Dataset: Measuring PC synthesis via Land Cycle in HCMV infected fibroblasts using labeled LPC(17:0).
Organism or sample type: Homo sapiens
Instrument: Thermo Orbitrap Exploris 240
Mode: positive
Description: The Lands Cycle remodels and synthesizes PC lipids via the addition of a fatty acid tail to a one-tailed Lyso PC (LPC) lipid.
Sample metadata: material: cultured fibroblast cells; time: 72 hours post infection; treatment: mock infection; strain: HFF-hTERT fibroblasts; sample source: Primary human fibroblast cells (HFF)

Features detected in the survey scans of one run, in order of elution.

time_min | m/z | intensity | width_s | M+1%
5.69 | 299.0615 | 9.0e4 | 12 | -
5.69 | 772.6134 | 8.9e4 | 6 | -
5.69 | 1125.6883 | 4.9e4 | 4 | -
5.69 | 281.0510 | 4.8e4 | 39 | -
5.70 | 578.4177 | 1.1e5 | 10 | 49
5.70 | 342.3365 | 8.6e4 | 9 | -
5.70 | 725.5150 | 7.5e4 | 12 | -
5.71 | 402.3214 | 5.3e5 | 4 | 27
5.71 | 519.4882 | 8.8e4 | 3 | -
5.71 | 385.2949 | 5.5e4 | 3 | -
5.73 | 728.5877 | 8.9e4 | 4 | -
5.73 | 738.4886 | 7.2e4 | 3 | 121
5.73 | 439.3568 | 6.3e4 | 5 | -
5.73 | 749.5796 | 5.8e4 | 4 | -
5.74 | 883.7179 | 5.2e5 | 6 | 66
5.74 | 423.3233 | 2.6e5 | 4 | 24
5.74 | 616.4627 | 1.7e5 | 8 | 37
5.74 | 441.3549 | 1.6e5 | 4 | 24
5.74 | 394.3468 | 1.6e5 | 11 | -
5.74 | 660.4890 | 7.9e4 | 14 | -
5.74 | 419.3730 | 6.2e4 | 3 | -
5.75 | 491.4569 | 1.0e5 | 4 | -
5.75 | 453.2247 | 7.7e4 | 98 | -
5.75 | 288.9218 | 6.7e4 | 22 | -
5.75 | 360.3108 | 5.4e4 | 3 | -
5.77 | 684.5615 | 9.6e4 | 4 | -
5.77 | 240.2685 | 7.8e4 | 12 | -
5.78 | 336.3260 | 2.4e5 | 6 | 21
5.78 | 494.3605 | 8.1e4 | 5 | -
5.78 | 516.3423 | 5.6e4 | 4 | -
5.78 | 732.5533 | 5.5e4 | 26 | -
5.80 | 941.7600 | 3.5e5 | 5 | 64
5.80 | 674.5044 | 1.5e5 | 7 | 44
5.80 | 719.6291 | 7.1e4 | 9 | 34
5.80 | 852.5558 | 6.9e4 | 3 | -
5.80 | 471.3843 | 5.8e4 | 4 | 74
5.80 | 325.3100 | 5.6e4 | 4 | -
5.81 | 383.3156 | 6.3e4 | 4 | -
5.81 | 640.5353 | 5.9e4 | 4 | -
5.82 | 397.2916 | 7.6e4 | 25 | -
